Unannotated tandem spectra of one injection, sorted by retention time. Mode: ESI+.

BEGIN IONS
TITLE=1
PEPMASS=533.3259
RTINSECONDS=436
533.321 100
531.370 27
530.370 26
519.306 27
498.343 67
497.345 89
464.365 19
418.360 26
412.219 18
281.172 25
END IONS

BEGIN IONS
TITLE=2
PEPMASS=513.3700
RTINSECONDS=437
513.366 100
431.488 3
363.239 5
361.254 7
347.182 8
346.181 20
345.179 62
317.180 6
308.253 3
190.084 3
END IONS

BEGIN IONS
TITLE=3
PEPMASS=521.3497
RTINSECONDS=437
521.345 100
519.328 28
421.215 3
350.367 3
327.196 3
275.226 3
233.090 3
220.946 3
171.063 4
133.011 3
END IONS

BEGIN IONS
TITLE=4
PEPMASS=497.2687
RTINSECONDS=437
497.264 100
495.566 5
495.329 8
494.564 5
371.133 4
303.236 4
243.131 5
226.955 6
199.091 5
127.038 4
END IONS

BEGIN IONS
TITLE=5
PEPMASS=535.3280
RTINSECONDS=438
535.325 100
533.323 16
519.321 3
498.349 3
497.345 21
423.205 5
329.157 2
285.132 3
230.074 2
117.075 2
END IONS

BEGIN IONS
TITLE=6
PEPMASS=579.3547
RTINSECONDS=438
577.346 100
577.271 10
576.903 10
542.371 20
542.330 9
541.370 63
288.921 9
283.157 14
281.168 14
226.950 9
END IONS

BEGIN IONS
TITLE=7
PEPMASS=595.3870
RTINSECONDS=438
595.381 100
593.360 21
592.854 6
559.266 7
557.333 6
393.346 6
347.167 7
271.324 6
245.101 6
158.960 6
END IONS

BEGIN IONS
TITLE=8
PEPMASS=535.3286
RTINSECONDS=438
535.325 100
533.323 17
521.304 2
519.303 2
499.356 2
498.350 3
497.346 7
272.154 1
226.951 1
184.070 1
END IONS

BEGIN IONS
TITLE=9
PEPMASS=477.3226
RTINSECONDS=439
477.319 100
475.300 17
391.210 3
371.214 3
288.914 3
281.166 3
215.098 5
203.041 3
156.076 3
133.083 4
END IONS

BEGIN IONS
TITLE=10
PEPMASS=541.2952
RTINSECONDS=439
541.290 100
539.347 7
538.340 3
469.197 4
455.181 6
343.159 4
259.107 3
227.124 4
215.088 3
155.069 5
END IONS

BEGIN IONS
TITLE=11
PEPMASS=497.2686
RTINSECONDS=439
497.263 100
495.334 11
494.568 7
494.412 5
450.859 5
412.215 5
411.163 7
373.119 6
359.213 7
199.094 5
END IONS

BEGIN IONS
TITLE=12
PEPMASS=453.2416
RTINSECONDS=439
453.238 100
402.127 5
385.175 10
369.801 4
367.122 7
363.167 4
315.178 6
278.851 5
195.136 4
133.110 5
END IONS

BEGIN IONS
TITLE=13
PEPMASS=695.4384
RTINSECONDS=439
695.432 100
691.459 5
689.274 7
686.684 6
493.331 6
429.267 6
365.180 6
363.311 6
349.178 6
329.255 8
END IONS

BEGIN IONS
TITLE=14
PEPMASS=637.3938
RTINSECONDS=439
637.394 100
634.419 9
533.335 7
494.328 8
483.340 7
380.249 8
377.255 9
371.172 7
297.221 8
226.948 7
END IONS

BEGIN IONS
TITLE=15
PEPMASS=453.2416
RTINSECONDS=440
453.236 100
436.363 5
424.185 5
289.245 6
199.095 5
171.066 5
142.059 6
112.043 5
111.070 5
92.056 5
END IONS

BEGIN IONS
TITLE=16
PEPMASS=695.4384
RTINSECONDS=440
695.433 100
693.467 11
693.407 6
573.608 6
459.244 6
419.212 11
353.226 6
350.194 6
325.265 6
165.927 7
END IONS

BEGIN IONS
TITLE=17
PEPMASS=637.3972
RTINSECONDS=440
637.391 100
634.288 7
623.245 7
593.357 7
569.810 8
535.255 7
533.309 7
486.122 8
464.218 7
226.946 7
END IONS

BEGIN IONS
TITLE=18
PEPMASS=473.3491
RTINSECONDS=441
471.249 94
337.182 92
310.314 88
292.921 100
281.161 86
248.217 94
215.083 98
203.109 88
199.098 82
134.074 92
END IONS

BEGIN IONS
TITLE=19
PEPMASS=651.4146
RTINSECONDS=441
649.443 100
649.395 55
648.752 63
647.805 52
581.395 48
543.163 52
432.133 48
420.201 51
270.053 48
227.208 52
END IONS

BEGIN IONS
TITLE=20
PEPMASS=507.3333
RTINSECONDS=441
507.329 100
505.349 3
505.312 3
505.249 2
469.279 2
381.193 2
361.255 2
295.175 2
259.137 2
199.143 3
END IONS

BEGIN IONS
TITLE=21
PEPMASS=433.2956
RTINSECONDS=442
433.293 100
430.381 5
430.324 10
384.936 5
380.773 4
312.292 5
307.104 5
306.118 5
131.081 4
123.083 5
END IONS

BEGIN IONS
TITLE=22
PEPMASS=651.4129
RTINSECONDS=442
651.405 100
649.448 4
649.375 8
648.327 4
598.060 3
578.897 4
429.052 5
323.276 6
308.865 4
226.948 6
END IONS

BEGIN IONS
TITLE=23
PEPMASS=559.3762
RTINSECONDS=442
559.371 100
557.331 48
557.248 20
556.355 10
544.390 14
541.357 12
516.235 10
317.149 20
276.145 10
188.102 10
END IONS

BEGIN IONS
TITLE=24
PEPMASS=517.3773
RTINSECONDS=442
515.358 75
513.354 67
452.196 57
390.100 58
316.130 70
277.151 70
243.940 62
235.130 60
230.143 56
133.088 100
END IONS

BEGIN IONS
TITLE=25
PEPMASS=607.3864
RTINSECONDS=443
607.383 100
605.426 4
605.335 6
604.440 8
587.405 5
557.986 4
415.215 4
237.081 4
193.051 4
171.097 4
END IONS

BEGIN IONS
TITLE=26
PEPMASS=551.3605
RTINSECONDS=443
551.356 100
549.336 36
513.368 8
465.239 11
418.942 7
243.114 7
173.035 9
154.062 7
141.053 8
134.097 8
END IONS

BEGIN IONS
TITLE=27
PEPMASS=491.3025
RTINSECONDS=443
491.297 100
479.771 7
476.307 7
475.286 10
454.306 9
373.238 7
349.157 9
317.221 7
215.124 7
198.100 8
END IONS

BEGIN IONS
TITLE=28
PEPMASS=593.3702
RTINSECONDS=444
593.367 100
591.361 8
590.128 10
559.270 8
478.277 8
435.271 8
349.177 10
235.133 7
164.069 8
135.080 8
END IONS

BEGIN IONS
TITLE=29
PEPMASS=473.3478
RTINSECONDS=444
473.344 100
455.351 10
421.251 10
397.113 11
382.702 13
363.175 10
361.867 11
262.961 12
122.107 11
121.101 10
END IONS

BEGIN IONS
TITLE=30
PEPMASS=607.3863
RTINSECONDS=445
607.382 100
605.426 4
605.368 2
473.164 2
331.190 1
327.124 2
226.951 3
177.111 2
147.075 1
111.026 1
END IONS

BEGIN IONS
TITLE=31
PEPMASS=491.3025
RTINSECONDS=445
491.295 100
489.289 8
488.350 8
437.171 9
404.185 8
379.175 10
364.290 11
301.232 8
282.278 8
177.105 8
END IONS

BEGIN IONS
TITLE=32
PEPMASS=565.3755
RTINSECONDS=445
565.367 100
563.353 97
562.399 10
522.754 9
489.697 9
427.146 9
307.199 8
236.151 8
212.134 8
187.151 8
END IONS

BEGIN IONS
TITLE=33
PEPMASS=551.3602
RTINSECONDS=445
551.353 100
549.341 77
465.270 9
424.206 10
361.245 9
329.150 9
259.118 8
220.940 9
186.085 8
127.034 8
END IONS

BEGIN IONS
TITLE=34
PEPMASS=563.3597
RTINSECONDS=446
563.354 100
561.397 20
561.316 7
548.516 7
528.395 6
363.873 6
325.280 7
325.198 7
215.085 7
165.111 7
END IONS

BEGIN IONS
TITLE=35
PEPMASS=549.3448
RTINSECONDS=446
549.340 100
546.414 10
546.340 9
545.765 6
542.765 7
447.928 7
425.215 10
288.157 6
197.084 10
165.075 7
END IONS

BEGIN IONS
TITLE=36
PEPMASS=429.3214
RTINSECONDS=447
429.319 100
386.184 8
376.178 8
350.185 8
349.185 9
311.298 10
226.953 12
211.019 8
207.123 11
187.034 8
END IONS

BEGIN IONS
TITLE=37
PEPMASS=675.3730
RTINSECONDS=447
673.446 23
673.362 17
672.528 10
447.178 8
403.302 10
375.129 8
351.185 9
350.181 39
349.291 9
349.178 100
END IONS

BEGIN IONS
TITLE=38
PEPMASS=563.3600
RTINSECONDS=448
563.357 100
561.395 8
561.353 2
560.292 2
553.758 2
350.315 2
288.921 2
287.144 2
235.134 2
186.128 2
END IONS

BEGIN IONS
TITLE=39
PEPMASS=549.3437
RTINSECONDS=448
549.338 100
547.349 8
546.360 10
445.280 6
441.890 8
379.761 6
324.057 7
297.125 6
190.985 6
132.991 7
END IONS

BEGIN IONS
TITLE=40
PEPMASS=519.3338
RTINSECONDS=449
519.329 100
517.366 10
422.935 2
408.835 2
394.177 2
338.250 2
337.251 3
177.112 2
171.067 2
107.073 2
END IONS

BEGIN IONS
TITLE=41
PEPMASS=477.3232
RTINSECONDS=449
477.320 100
475.301 40
475.053 5
456.221 7
443.284 5
371.164 6
348.871 5
325.348 6
318.690 5
207.896 5
END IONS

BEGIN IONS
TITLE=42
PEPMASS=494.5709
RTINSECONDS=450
438.845 70
335.153 66
303.233 100
292.923 73
259.214 67
226.949 79
188.075 78
171.058 75
161.135 69
127.034 72
END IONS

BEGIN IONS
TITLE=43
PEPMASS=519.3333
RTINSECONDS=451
519.329 100
517.370 16
517.189 6
499.349 6
481.236 6
470.392 5
346.062 6
226.950 6
177.116 5
172.937 6
END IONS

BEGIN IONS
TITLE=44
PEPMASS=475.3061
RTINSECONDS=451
475.303 100
473.339 32
472.338 5
428.862 4
386.206 4
322.274 4
313.051 4
281.169 6
226.947 6
133.089 4
END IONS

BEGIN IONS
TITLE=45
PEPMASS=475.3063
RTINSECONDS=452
475.303 100
473.344 45
472.347 5
402.853 4
350.892 4
291.171 4
215.092 6
210.115 4
177.105 5
141.062 4
END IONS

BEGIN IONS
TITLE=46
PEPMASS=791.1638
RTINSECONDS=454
791.161 100
789.434 15
788.404 8
677.096 9
659.228 9
614.892 8
561.391 8
471.232 7
226.951 15
193.045 9
END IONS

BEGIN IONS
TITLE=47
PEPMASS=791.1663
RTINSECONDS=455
791.163 100
789.439 21
760.979 10
667.405 14
658.802 10
580.906 13
383.111 11
310.311 10
289.171 10
226.956 20
END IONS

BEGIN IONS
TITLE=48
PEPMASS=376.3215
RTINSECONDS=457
376.320 100
334.192 13
321.286 9
294.964 8
277.194 10
263.190 10
240.918 8
223.134 10
184.216 9
155.077 8
END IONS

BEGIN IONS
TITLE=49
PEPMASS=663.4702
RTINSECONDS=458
663.466 100
661.378 8
629.420 9
599.458 7
588.814 7
562.329 6
532.331 6
481.202 6
463.198 8
381.971 8
END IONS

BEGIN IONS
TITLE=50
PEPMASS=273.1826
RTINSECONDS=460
273.179 100
271.318 12
270.317 9
244.055 5
239.170 5
230.219 14
195.101 7
191.007 5
110.103 7
55.983 5
END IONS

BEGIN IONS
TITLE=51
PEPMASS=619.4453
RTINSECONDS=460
619.438 100
617.414 9
586.406 12
585.392 18
494.186 8
473.380 9
399.831 7
365.663 9
273.199 8
273.175 6
END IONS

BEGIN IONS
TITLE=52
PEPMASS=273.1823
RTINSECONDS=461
273.181 100
271.318 20
270.314 8
240.138 6
230.218 20
229.213 11
194.201 6
170.055 6
135.051 6
98.106 6
END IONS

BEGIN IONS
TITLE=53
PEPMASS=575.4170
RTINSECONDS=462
575.412 100
573.295 6
541.370 11
513.394 9
409.153 7
381.205 6
310.326 6
286.174 6
285.178 8
267.161 7
END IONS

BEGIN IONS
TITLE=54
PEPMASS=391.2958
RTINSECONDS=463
391.293 100
384.726 4
373.242 4
357.154 5
351.202 4
322.168 4
291.253 4
267.157 4
198.142 3
139.079 4
END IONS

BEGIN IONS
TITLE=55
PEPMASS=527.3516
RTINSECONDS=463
527.345 100
524.595 6
393.063 5
317.184 7
315.169 11
293.178 8
253.095 5
199.143 6
166.089 7
138.088 6
END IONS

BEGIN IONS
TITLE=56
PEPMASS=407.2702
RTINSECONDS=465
405.254 100
405.193 65
389.173 57
388.777 70
358.848 59
336.273 68
316.159 57
273.183 64
266.117 65
195.047 78
END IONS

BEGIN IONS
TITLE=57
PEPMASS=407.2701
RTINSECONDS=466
407.267 100
405.280 4
388.783 8
343.239 4
289.936 4
285.043 4
267.193 4
255.230 4
226.944 4
114.056 4
END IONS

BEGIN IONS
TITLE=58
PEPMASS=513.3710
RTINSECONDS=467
513.364 100
511.358 3
511.267 3
487.809 2
466.322 2
418.738 2
388.302 3
226.950 4
193.200 3
139.968 2
END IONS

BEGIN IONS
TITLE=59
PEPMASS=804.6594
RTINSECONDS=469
438.361 8
437.352 38
436.351 100
393.351 5
391.293 12
END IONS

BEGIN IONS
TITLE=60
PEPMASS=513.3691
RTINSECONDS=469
513.365 100
511.772 6
511.259 5
458.340 5
451.387 6
443.007 6
311.293 8
263.141 6
243.961 6
227.136 8
END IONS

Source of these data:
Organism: Cyanobacteria
Instrument: maXis
Preparation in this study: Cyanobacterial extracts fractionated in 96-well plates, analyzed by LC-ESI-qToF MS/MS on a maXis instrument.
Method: LC-ESI-qToF MS/MS, maXis
Dataset: Cyanobacteria
